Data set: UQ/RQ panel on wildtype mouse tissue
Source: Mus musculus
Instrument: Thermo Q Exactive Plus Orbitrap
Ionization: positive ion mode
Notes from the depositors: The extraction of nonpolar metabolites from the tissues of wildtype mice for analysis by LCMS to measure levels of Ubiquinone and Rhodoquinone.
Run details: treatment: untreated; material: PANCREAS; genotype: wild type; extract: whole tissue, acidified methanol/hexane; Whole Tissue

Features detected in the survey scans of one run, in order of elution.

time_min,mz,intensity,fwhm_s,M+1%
9.79,830.669,1.7e4,6,-
9.79,804.569,3.7e4,3,-
9.79,803.468,3.5e4,2,-
9.79,833.457,2.5e4,1,-
9.79,793.681,2.1e4,5,-
9.79,879.502,3.8e4,4,-
9.79,884.446,3.5e4,2,-
9.79,783.993,3.4e4,2,-
9.79,607.508,2.5e4,7,-
9.79,871.466,2.5e4,2,-
9.79,656.570,1.7e4,12,-
9.79,705.570,1.6e4,2,-
9.80,966.481,4.6e4,3,-
9.80,964.470,3.2e4,5,84
9.80,631.551,2.7e4,1,-
9.80,901.499,2.5e4,2,-
9.80,800.637,2.0e4,3,-
9.80,988.465,2.0e4,2,-
9.80,822.595,1.9e4,5,-
9.80,866.442,4.1e4,17,-
9.80,701.507,3.2e4,6,-
9.80,968.487,3.1e4,2,-
9.80,990.485,3.1e4,2,-
9.80,995.489,1.6e4,3,-
9.80,852.464,4.5e4,2,-
9.80,990.476,3.4e4,3,-
9.80,655.566,3.2e4,14,-
9.80,994.505,2.8e4,2,-
9.80,791.988,2.4e4,3,-
9.80,938.457,2.1e4,1,-
9.80,608.509,1.5e4,13,-
9.80,653.545,3.7e4,14,49
9.80,801.678,2.8e4,5,-
9.80,862.455,2.5e4,3,-
9.80,919.495,2.5e4,11,-
9.80,967.497,2.4e4,2,-
9.80,993.487,1.8e4,2,-
9.81,838.430,3.6e4,2,-
9.81,839.445,3.5e4,3,-
9.81,779.588,2.7e4,1,-
9.81,675.498,4.8e4,13,54
9.81,883.538,4.0e4,4,-
9.81,792.667,3.5e4,13,-
9.81,900.508,3.3e4,1,-
9.81,860.427,2.9e4,2,-
9.81,899.490,2.5e4,10,-
9.81,817.424,2.3e4,2,-
9.81,894.477,2.0e4,1,-
9.81,727.526,1.6e4,5,-
9.81,852.443,4.0e4,2,-
9.81,839.577,2.9e4,6,-
9.81,843.455,2.5e4,1,-
9.81,947.322,1.8e4,4,-
9.81,721.565,1.8e4,3,-
9.81,818.591,4.9e4,19,-
9.81,914.446,4.8e4,1,-
9.81,815.410,2.8e4,5,46
9.81,843.443,2.6e4,1,-
9.82,902.567,3.8e4,5,-
9.82,803.466,2.8e4,2,-
9.82,826.672,2.2e4,10,-
9.82,923.492,1.6e4,1,-
9.82,764.749,3.1e4,1,-
9.82,865.606,1.9e4,1,-
9.82,779.579,2.9e4,3,-
9.82,864.587,1.9e4,10,-
9.83,630.540,4.7e4,15,-
9.83,840.436,3.4e4,10,77
9.83,937.465,2.8e4,3,59
9.83,923.507,1.7e4,2,-
9.83,655.252,1.7e4,5,-
9.83,833.606,1.5e4,2,-
9.83,839.414,3.1e4,5,-
9.83,831.419,3.0e4,2,-
9.83,804.555,2.7e4,2,-
9.83,983.300,1.5e4,3,-
9.83,881.460,4.9e4,1,-
9.83,940.477,4.6e4,15,-
9.83,842.441,4.0e4,8,69
9.83,822.445,3.9e4,2,52
9.83,812.399,3.2e4,5,42
9.83,828.515,1.8e4,2,-
9.83,948.325,1.7e4,3,-
9.83,675.223,1.6e4,3,50
9.83,900.502,3.6e4,2,-
9.83,631.560,1.9e4,11,-
9.83,918.481,1.9e4,1,-
9.83,805.548,1.5e4,2,-
9.84,937.457,3.0e4,4,-
9.84,865.458,2.6e4,2,-
9.84,867.468,2.0e4,2,-
9.84,838.404,4.7e4,3,-
9.84,878.500,2.9e4,2,-
9.84,967.481,1.7e4,1,-
9.84,764.814,4.1e4,2,-
9.84,907.523,3.1e4,3,-
9.84,645.545,1.9e4,9,-
9.84,894.486,1.8e4,1,-
9.84,863.435,1.7e4,3,-
9.84,844.628,1.6e4,1,-
9.84,868.471,2.3e4,9,-
9.84,920.493,1.6e4,2,-
9.85,946.542,2.2e4,3,-
9.85,820.589,1.6e4,2,-
9.85,883.443,3.5e4,3,-
9.85,982.301,2.2e4,4,-
9.85,865.589,1.9e4,10,-
9.85,927.518,1.9e4,2,-
9.85,775.401,2.3e4,6,-
9.85,964.485,2.0e4,1,-
9.85,852.449,4.1e4,2,-
9.85,824.467,2.5e4,2,-
9.85,833.436,1.6e4,3,-
9.86,774.548,2.6e4,1,-
9.86,946.320,1.8e4,5,-
9.86,900.513,2.8e4,7,-
9.86,801.675,2.1e4,4,-
9.86,927.511,1.6e4,4,-
9.86,893.477,1.5e4,2,-
9.86,830.409,4.6e4,11,-
9.86,822.434,3.4e4,2,-
9.86,843.459,3.1e4,7,-
9.86,906.627,4.4e4,7,-
9.86,819.447,2.3e4,2,-
9.86,832.441,2.0e4,9,-
9.86,980.299,1.7e4,3,-
9.87,862.460,1.8e4,2,-
9.87,779.588,2.4e4,2,-
9.87,824.459,2.4e4,8,-
9.87,883.432,2.2e4,1,-
9.88,923.496,2.2e4,2,-
9.88,798.595,2.0e4,1,-
9.88,870.471,2.0e4,6,-
9.88,838.404,4.0e4,3,-
9.88,774.524,2.8e4,1,-
9.88,803.466,2.6e4,1,-
9.88,853.450,2.4e4,2,-
9.89,877.549,3.0e4,1,-
9.89,791.986,1.9e4,4,-
9.89,867.468,1.7e4,2,-
9.89,926.525,2.9e4,9,-
9.89,883.534,2.8e4,2,-
9.89,839.566,2.6e4,7,-
9.89,995.500,1.6e4,2,-
9.89,803.475,2.2e4,1,-
9.90,862.557,1.8e4,2,-
9.90,765.238,1.9e4,4,-
9.90,822.437,3.3e4,3,-
9.90,774.536,3.2e4,1,44
9.91,831.432,2.4e4,5,-
9.91,607.507,2.0e4,5,-
9.91,824.468,1.9e4,2,-
9.92,879.505,2.1e4,2,-
9.92,701.516,2.0e4,6,-
9.92,825.468,1.5e4,5,80
9.92,912.594,2.0e4,1,-
9.92,965.487,1.9e4,1,-
9.92,832.589,3.0e4,8,-
9.92,819.448,2.6e4,6,-
9.92,883.444,2.3e4,5,-
9.92,831.415,2.1e4,2,-
9.92,883.561,2.6e4,3,-
9.92,923.501,1.8e4,7,-
9.93,721.563,1.7e4,3,-
9.93,908.529,2.0e4,2,-
9.93,864.449,4.7e4,2,-
9.93,944.509,3.4e4,1,-
9.93,882.446,3.0e4,2,-
9.93,878.552,1.8e4,1,-
9.94,763.626,4.9e4,2,-
9.94,873.481,2.0e4,5,-
9.94,802.465,4.1e4,2,53
9.94,881.501,3.9e4,1,-
9.94,992.492,3.7e4,7,-
9.94,828.518,2.7e4,3,-
9.94,842.442,2.5e4,2,-
9.94,988.468,2.3e4,7,-
9.94,846.621,1.8e4,13,-
9.94,708.505,1.5e4,9,53
9.95,964.478,3.1e4,6,52
9.95,842.460,1.8e4,2,-
9.95,928.582,1.7e4,9,-
9.95,927.509,1.6e4,3,-
9.95,798.582,1.7e4,3,-
9.95,880.595,1.9e4,7,-
9.95,832.432,1.7e4,4,-
9.95,867.471,1.6e4,4,-
9.95,968.480,2.3e4,3,-
9.95,969.465,1.5e4,2,-
9.96,878.564,1.9e4,1,-
9.96,991.471,1.7e4,5,-
9.96,994.501,3.2e4,7,-
9.96,944.490,2.9e4,2,-
9.96,822.443,2.8e4,3,-
9.96,801.673,2.4e4,2,-
9.96,803.465,2.3e4,1,-
9.96,988.458,2.2e4,1,59
9.96,993.490,1.7e4,5,-
9.96,710.514,4.8e4,34,43
9.96,802.479,3.9e4,1,-
